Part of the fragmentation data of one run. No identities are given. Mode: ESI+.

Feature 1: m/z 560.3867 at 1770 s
# over 10%
343.2979 419.3788 440.3664 458.4723 475.4130 500.1678 502.4496 503.5769 516.4374 524.7072 525.4984 528.4531 541.6215 542.4740 543.4789
# up to 10%
367.3435 385.2890 439.3808 466.3026 486.4433 501.3038 517.2780

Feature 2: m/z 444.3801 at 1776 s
# over 10%
180.1999 207.1349 311.3238 325.3313 338.1153 341.2799 359.1898 370.3496 384.2897 385.2674 386.2943 387.2586 409.2969 426.3316 427.2624 428.2551
# up to 10%
324.3531 367.3365 381.1338 388.2760 408.3775 414.4942

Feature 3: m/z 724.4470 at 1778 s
# over 10%
625.6982 637.4125 706.5565 707.5027
# up to 10%
599.5873 600.6964 609.4929 626.5901 639.5160 664.4193 666.4866 681.6417 705.5178

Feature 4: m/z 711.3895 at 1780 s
# over 10%
367.2657 368.3771 613.6741 637.5252 638.4442 651.5314 652.5562 653.4391 692.8876 693.5492 694.5156
# up to 10%
357.2435 523.5190 575.6407 591.5120 595.4622 626.3983 650.6577 667.4147 675.4130 679.4349 703.0342

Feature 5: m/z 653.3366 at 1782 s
# over 10%
597.3531
# up to 10%
367.2614 385.2271 447.2974 594.5717 595.5159 598.5178 621.3933 635.4521

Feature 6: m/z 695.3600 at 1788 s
# over 10%
571.6316 594.5613 635.5214 637.3438 677.5154
# up to 10%
575.3792 597.5721 607.6248 610.1279 621.3357 632.1492 663.5992 676.6353

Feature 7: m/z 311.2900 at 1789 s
# over 10%
123.1238 143.0705 167.0696 205.1315 207.1392 233.0867 275.2562 293.2084
# up to 10%
105.0370 109.1455 149.1373 151.0933 165.2149 181.1625 191.1309 193.1524 219.1772 223.1123 237.1988 251.2395 253.1577 255.2138

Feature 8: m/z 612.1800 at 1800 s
# over 10%
149.0445 221.0839 239.0946 285.0090 299.0612 301.0577 355.0694 356.0697 357.0667 417.0339
# up to 10%
222.0829 223.0806 241.0913 281.0507 283.0473 286.0092 287.0066 300.0623 402.9816 420.9917 491.0521

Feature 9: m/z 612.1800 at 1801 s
# over 10%
355.1043 356.1234 357.1024 594.5921 595.5116
# up to 10%
221.0723 281.0439 371.2389 373.1812 527.2524 554.4450 579.1743 593.6177

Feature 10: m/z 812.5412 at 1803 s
# over 10%
184.0043 207.9387 605.6177 627.5880 714.5852 725.5315
# up to 10%
454.3197 645.6632 753.7524

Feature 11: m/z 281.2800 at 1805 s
# over 10%
81.0934 95.1291 111.1030 123.0673 151.1687 206.2301 207.0918 221.2171 245.2577 263.2558
# up to 10%
137.1285 165.1620 167.2142 169.2171 183.2083 193.1567 197.1478 205.1590 223.2137 225.2194 239.2306 264.3072

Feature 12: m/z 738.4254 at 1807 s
# over 10%
102.1276 184.0737
# up to 10%
95.1023 106.8882 135.0084 205.1294 224.7833 269.7840 342.8032 455.1164 623.4444

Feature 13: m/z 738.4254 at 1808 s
# over 10%
184.0148 313.2557 411.2637 553.6970 617.7720 635.4114 637.3174 640.4083 653.2379 664.5510 675.4924 678.5408 679.6473 680.5360 682.4677 694.0393 695.4980 702.9453 703.6633 720.1322 721.4329 726.2325

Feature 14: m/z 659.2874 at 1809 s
# over 10%
265.2021 321.3293 377.4515 459.2806 460.2813 538.7421 574.2534 583.4640 599.4695 601.4932 623.5640 640.6329 641.5071 642.5037 650.4120 651.0502
# up to 10%
353.1642 561.5771 585.5859 598.5059 600.4453 624.5201

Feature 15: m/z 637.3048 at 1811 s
# over 10%
393.1033 525.2485 581.2949
# up to 10%
337.0724 413.0980 469.1328

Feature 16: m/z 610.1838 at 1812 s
# over 10%
149.0446 221.0839 239.0945 281.0505 285.0090 299.0611 355.0693 400.9839 415.0356
# up to 10%
167.0551 344.9758 418.9945

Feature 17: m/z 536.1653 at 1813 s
# over 10%
149.0446 167.0551 281.0505 299.0611 344.9756 359.0276 415.0356
# up to 10%
117.0697 221.0837 223.0629 239.0946 326.9642 341.0167

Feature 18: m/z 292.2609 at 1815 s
# over 10%
123.1427 169.2196 179.1943 232.1789 236.2869 248.2532 257.2423 274.2220 275.2316
# up to 10%
143.0911 166.2073 187.1937 221.0562 222.1757 232.9681 234.2608 246.1635 247.2420 250.2790 278.1604

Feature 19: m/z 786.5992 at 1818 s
# over 10%
184.0138 601.5253 769.5631
# up to 10%
311.3354 701.4059 768.5557

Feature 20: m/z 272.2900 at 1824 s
# over 10%
271.2819 272.0618 272.2847
# up to 10%
271.1797 272.1345 272.1535 272.1902 272.2052 272.2357

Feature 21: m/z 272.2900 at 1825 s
# over 10%
209.1782 255.1335
# up to 10%
226.2186 244.3021 254.1773 255.7711

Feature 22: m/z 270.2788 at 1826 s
# over 10%
69.0168 70.0142 86.0992 102.1420 112.1392 114.0647 150.1714 158.1689 158.8592 186.2199 211.1964 214.2654 235.1776 252.2887 253.2290
# up to 10%
143.1417

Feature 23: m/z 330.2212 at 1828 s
# over 10%
312.3452 313.1819
# up to 10%
209.1396 210.1148 270.3072

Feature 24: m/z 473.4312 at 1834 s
# over 10%
267.2562 279.1067 385.2997 388.3059 399.3481 413.3462 415.4541 417.2629 455.3401 456.4109
# up to 10%
237.2050 278.2114 341.2056 347.2970 353.2482 382.2774 386.2863 389.2918 397.3705 414.3830 437.3534 438.3530

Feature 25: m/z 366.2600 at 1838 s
# over 10%
184.1524 198.1318 212.1717 226.1967 240.1846 254.1906 268.1925 282.2184 296.2131 308.3201 310.3652 324.3256 348.2687 349.1787
# up to 10%
170.1510 279.2167 306.2154 307.2207 320.3884 330.3580 338.3844

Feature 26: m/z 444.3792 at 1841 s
# over 10%
222.7844 332.1906 381.3694 385.4078 388.4075 399.4612 412.3595 426.4702 427.3974
# up to 10%
224.2665 230.2099 285.3003 313.2328 325.2682 338.3154 357.2090 360.4194 361.2540 384.3824 413.4207 416.4205 429.4254

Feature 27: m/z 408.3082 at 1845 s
# over 10%
220.1189 221.1171 222.0726 249.1321 250.1445 266.1355 294.1319 334.3346 348.2895 362.3180 389.4647 390.3499 391.2959
# up to 10%
123.1001 248.2341 321.2986 323.3331 336.2775 349.2712 350.2953 352.3629 363.3337

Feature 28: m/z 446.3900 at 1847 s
# over 10%
326.2197 428.2082 429.2807 430.1198
# up to 10%
193.0536 208.1167 224.1364 232.9917 251.1351 294.2135 317.2015 319.2657 324.2835 373.3922 383.2586 386.2307 388.3839 400.4281 401.4673 404.3289 410.3451 411.1549

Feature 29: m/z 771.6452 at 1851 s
# over 10%
184.0730 185.0763
# up to 10%
630.5570

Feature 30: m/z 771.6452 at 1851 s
# over 10%
184.0477 473.3427 487.2060 589.6169 615.6715 630.6345 639.3130 651.4592 659.3752 673.6416 684.6605 685.7968 686.7158 708.6910 711.5098 712.6166 713.5145 728.7554 735.5487 753.4961 754.3530 755.4033

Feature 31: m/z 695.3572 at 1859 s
# over 10%
102.1272 146.9816 184.0729 369.1810 555.3242 639.3198 695.3524
# up to 10%
117.0699 123.1148 123.8774 176.1406 193.1032 197.0732 242.2677 385.1955 400.3907 408.3852 570.5678 575.5090 580.8246 590.2365

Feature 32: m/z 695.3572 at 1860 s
# over 10%
429.3227 484.4258 507.4356 571.5882 575.4785 577.2022 593.6339 597.6775 607.6221 608.5923 610.1324 621.4497 634.6360 635.5328 637.2862 639.5183 649.2693 659.5869 676.6296 677.5126 678.5270
# up to 10%
353.1312

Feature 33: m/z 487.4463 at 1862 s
# over 10%
207.0898 321.1955 353.1536 361.1141 367.2806 399.3335 409.2138 427.2511 429.3571 431.2847 445.2484 451.3244 452.3687 469.3183 470.2764
# up to 10%
371.1654 403.2260 413.2095 428.3473 441.4041 459.3597 471.2064

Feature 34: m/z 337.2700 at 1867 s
# over 10%
151.0934 277.2375 281.3423 291.3113 301.3273 307.3164 319.3173
# up to 10%
109.1351 125.0266 137.1286 165.1388 183.1247 189.2005 193.2216 225.2330 249.2307 259.2283 306.3467 320.3664

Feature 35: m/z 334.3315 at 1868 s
# over 10%
278.1775 299.2216 316.2735 317.2600
# up to 10%
97.1072 101.0921 109.0735 113.1195 149.0703 157.1126 165.1570 167.0801 169.0973 171.1368 184.2349 210.1994 212.1889 238.2454 250.2463 252.2757 257.2795 264.3006

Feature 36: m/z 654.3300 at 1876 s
# over 10%
311.3044 636.5686 637.4991
# up to 10%
598.3553

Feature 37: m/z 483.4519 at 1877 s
# over 10%
255.1677 353.2990 399.3359 409.3339 421.3089 423.2197 425.3669 427.2915 465.3924 466.3521
# up to 10%
309.3743 329.2410 361.1747 363.3787 395.3608 396.3705 424.3790 440.4999 447.5109 448.4605 451.3458 474.7642

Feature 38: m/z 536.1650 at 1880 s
# over 10%
149.0446 167.0551 223.0630 281.0505 299.0612 344.9757 359.0279 415.0357
# up to 10%
117.0697 221.0839 239.0946 341.0167

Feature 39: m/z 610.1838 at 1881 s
# over 10%
149.0446 221.0840 239.0945 281.0505 285.0090 299.0611 355.0694 400.9841
# up to 10%
167.0551 307.1882 344.9762 415.0358 418.9942

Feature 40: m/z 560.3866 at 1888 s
# over 10%
448.4426 475.3354 476.1268 486.0292 497.1532 500.3768 504.2148 524.6727 541.5162 542.4961 543.4581 551.7228
# up to 10%
312.2662 397.3799 458.4383 484.4616 498.0236 499.2932 501.3907 502.3852 516.4682 525.4844

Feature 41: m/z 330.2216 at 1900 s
# over 10%
209.2489 210.1562 270.2754 274.2823 284.3123 286.0927 302.2108 312.2796 313.2086
# up to 10%
99.1372 108.0597 135.0008 212.2174 245.0381 251.9471 253.0559 254.1430 256.2076 266.9682 272.1494 285.1838 300.2947

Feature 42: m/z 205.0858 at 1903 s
# over 10%
121.0896 121.1011 135.1178 149.0609 149.0966 149.1325 152.9905 159.1171 162.9268 187.1116 187.9248 190.0763 196.1284 196.1401 203.0847

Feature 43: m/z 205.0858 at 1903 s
# over 10%
135.1060 147.0734 148.9917 159.2077 164.0467 177.1935 187.2346 188.0932
# up to 10%
111.0786 169.0678 200.2128 201.1050

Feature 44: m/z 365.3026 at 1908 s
# over 10%
110.9875 277.2384 297.1655 305.3646 307.2955 329.2877 347.3205 348.2886
# up to 10%
97.1247 137.0847 165.1828 207.2059 221.1998 229.1675 249.2554 261.1988 267.2256 289.3543 291.3144 309.2884 321.3875 323.3936

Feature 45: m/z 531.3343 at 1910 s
# over 10%
411.3707 446.3723 457.3710 471.3803 473.4672 475.2896 485.5074 495.3616 513.3345 514.4180
# up to 10%
323.1527 371.2922 399.3077 400.7148 413.3467 415.3273 431.4899 435.3359 443.4365 453.2972 477.7176 496.3637

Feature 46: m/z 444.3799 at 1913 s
# over 10%
300.3581 311.2659 324.3488 325.3071 359.1959 371.2965 381.3880 384.1767 385.2526 386.2695 426.4190 427.3918
# up to 10%
223.1296 326.3008 338.2210 340.2135 357.3635 366.3457 387.1545 403.1797 409.2770 429.2764

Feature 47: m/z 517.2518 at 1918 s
# over 10%
117.0292 321.1055 323.1238 499.3269
# up to 10%
439.3161

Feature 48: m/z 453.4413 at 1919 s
# over 10%
191.0777 233.0974 327.2754 365.3010 393.3804 395.2986 397.3159 417.4186 435.3454 436.3216
# up to 10%
209.1479 323.2866 347.3737 349.2712 379.3038 383.3480 390.6905 407.4340 408.4360 409.3371 411.4665 423.3443

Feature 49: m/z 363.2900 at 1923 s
# over 10%
99.0491 149.0795 222.1830 223.1699 247.1526 265.2281 306.2775 307.2470 345.2968 346.2173
# up to 10%
177.2101 195.1494 293.3308 303.2206 305.2227 317.2879 327.3420

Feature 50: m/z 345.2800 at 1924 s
# over 10%
149.0116 201.0987 327.2962
# up to 10%
173.1634 197.2079 219.1632 271.2459 285.3582 287.1347 328.3344

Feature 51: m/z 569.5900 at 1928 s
# over 10%
284.2978 285.3303 286.3280 551.3943 552.4640
# up to 10%
509.3226 511.4955 534.5280

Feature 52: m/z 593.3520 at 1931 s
# over 10%
263.0854 311.2649 441.1664 473.3858 475.3644 507.8870 532.8763 533.5186 535.3694 557.6511 561.4491 574.5698 575.4860 576.5197 577.2881 585.1572
# up to 10%
458.8695 463.5426 489.3849 508.7108 549.2869 584.3529

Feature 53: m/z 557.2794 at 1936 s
# over 10%
362.1806 363.1488 389.1964 472.0792 497.5162 499.4995 539.3209 540.4267 549.0466
# up to 10%
274.1082 285.3001 309.1286 361.1566 371.3751 372.2738 387.2679 407.2136 412.8369 425.3543 438.5215 469.3326 498.8424

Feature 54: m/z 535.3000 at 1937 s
# over 10%
193.1107 207.1310 297.1841 311.2000 337.2147 413.2603 415.2194 517.4901
# up to 10%
131.1495 167.1069 399.3282 475.2590 499.5186 516.4957 518.3847

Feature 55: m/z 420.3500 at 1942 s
# over 10%
164.0323 300.2408 402.3311
# up to 10%
105.0339 282.2423 403.3466

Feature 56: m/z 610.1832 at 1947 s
# over 10%
149.0446 221.0840 239.0945 281.0507 285.0092 299.0612 355.0695 400.9841
# up to 10%
167.0551 311.2942 344.9762 415.0359 418.9945

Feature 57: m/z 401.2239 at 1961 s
# over 10%
345.1609 401.2237
# up to 10%
289.0966 311.2941 312.2974 383.3293

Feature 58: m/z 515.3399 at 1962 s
# over 10%
403.2019 441.2542 459.2650
# up to 10%
347.1388

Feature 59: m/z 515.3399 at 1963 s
# over 10%
441.3069 459.2919 497.4018
# up to 10%
498.4027

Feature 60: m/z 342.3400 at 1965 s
# over 10%
282.3457 298.3227 324.3323 325.2568
# up to 10%
229.2755 311.3742 314.3681

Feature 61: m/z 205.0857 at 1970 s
# over 10%
145.1180 149.0783 163.1502 187.2235
# up to 10%
107.1371

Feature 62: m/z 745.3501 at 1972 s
# over 10%
184.0730 463.2202
# up to 10%
124.9376 124.9995 185.0772 461.2018

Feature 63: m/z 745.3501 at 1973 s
# over 10%
184.1128 463.3875 477.5166 603.7133 604.6802 632.5603 633.7363 647.5721 660.2566 685.6422 687.3192 700.4329 726.4894 727.4905 728.4821
# up to 10%
461.3191 504.4510 589.5653 599.6394 615.7106 631.7396 697.3372

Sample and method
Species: Homo sapiens
Mass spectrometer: LTQ Orbitrap Velos
Material: primary human airway epithelial cells
Extract: MPLEx chloroform/methanol, lipid phase
Treatment: mock infection
Time: 48 h
Method: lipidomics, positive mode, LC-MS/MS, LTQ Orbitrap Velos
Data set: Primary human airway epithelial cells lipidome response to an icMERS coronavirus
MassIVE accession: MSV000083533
